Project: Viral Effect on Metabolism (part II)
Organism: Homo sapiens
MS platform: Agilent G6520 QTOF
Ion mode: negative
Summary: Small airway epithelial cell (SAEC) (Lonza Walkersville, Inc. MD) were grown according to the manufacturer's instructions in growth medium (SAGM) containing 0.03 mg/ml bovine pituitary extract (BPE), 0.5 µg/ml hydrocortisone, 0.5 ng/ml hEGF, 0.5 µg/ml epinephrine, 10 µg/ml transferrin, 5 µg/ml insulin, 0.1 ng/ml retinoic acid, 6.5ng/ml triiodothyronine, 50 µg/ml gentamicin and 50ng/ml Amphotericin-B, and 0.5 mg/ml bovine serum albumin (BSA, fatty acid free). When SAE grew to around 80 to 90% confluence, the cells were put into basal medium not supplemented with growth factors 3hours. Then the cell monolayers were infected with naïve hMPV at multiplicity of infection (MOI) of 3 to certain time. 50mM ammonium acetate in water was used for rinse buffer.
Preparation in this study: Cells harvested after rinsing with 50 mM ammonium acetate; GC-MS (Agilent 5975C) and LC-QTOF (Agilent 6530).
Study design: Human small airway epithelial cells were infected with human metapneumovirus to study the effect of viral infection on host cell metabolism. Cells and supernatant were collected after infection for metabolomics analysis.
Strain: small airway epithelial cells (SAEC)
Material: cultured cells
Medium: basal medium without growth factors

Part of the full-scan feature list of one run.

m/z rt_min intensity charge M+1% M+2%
248.050 4.26 1.6e3 - - -
619.232 4.27 4.0e3 1 36 -
181.065 4.27 2.0e3 - - -
313.238 4.27 1.8e3 - - -
497.149 4.27 1.7e3 - - -
838.260 4.29 2.8e3 1 39 -
301.262 4.29 2.8e3 - - -
344.150 4.31 4.3e3 - - -
823.291 4.31 3.5e3 1 38 -
291.102 4.31 2.7e3 - - -
235.181 4.31 2.5e3 - - -
403.142 4.31 1.8e3 - - -
844.268 4.32 2.9e3 1 39 -
236.049 4.32 2.2e3 - - -
307.161 4.32 1.9e3 - - -
329.228 4.32 1.8e3 - - -
691.212 4.32 1.7e3 - - -
323.205 4.32 1.6e3 - - -
686.234 4.32 1.6e3 - - -
1069.305 4.34 1.7e3 - - -
213.185 4.36 2.8e3 - - -
663.333 4.36 1.8e3 - - -
577.158 4.37 2.8e3 1 36 -
461.043 4.39 2.4e3 - - -
334.145 4.39 2.2e3 - - -
152.037 4.39 2.2e3 - - -
641.372 4.39 1.9e3 - - -
478.154 4.41 2.7e3 - - -
214.051 4.41 1.7e3 - - -
741.182 4.42 3.8e3 - - -
540.176 4.42 2.5e3 - - -
727.189 4.44 4.5e3 - - -
381.084 4.44 2.5e3 - - -
383.112 4.44 1.8e3 - - -
820.272 4.44 1.6e3 - - -
115.065 4.46 3.0e3 - - -
344.136 4.46 2.5e3 - - -
157.082 4.46 1.8e3 - - -
563.145 4.47 4.0e3 - - -
743.171 4.47 3.2e3 - - -
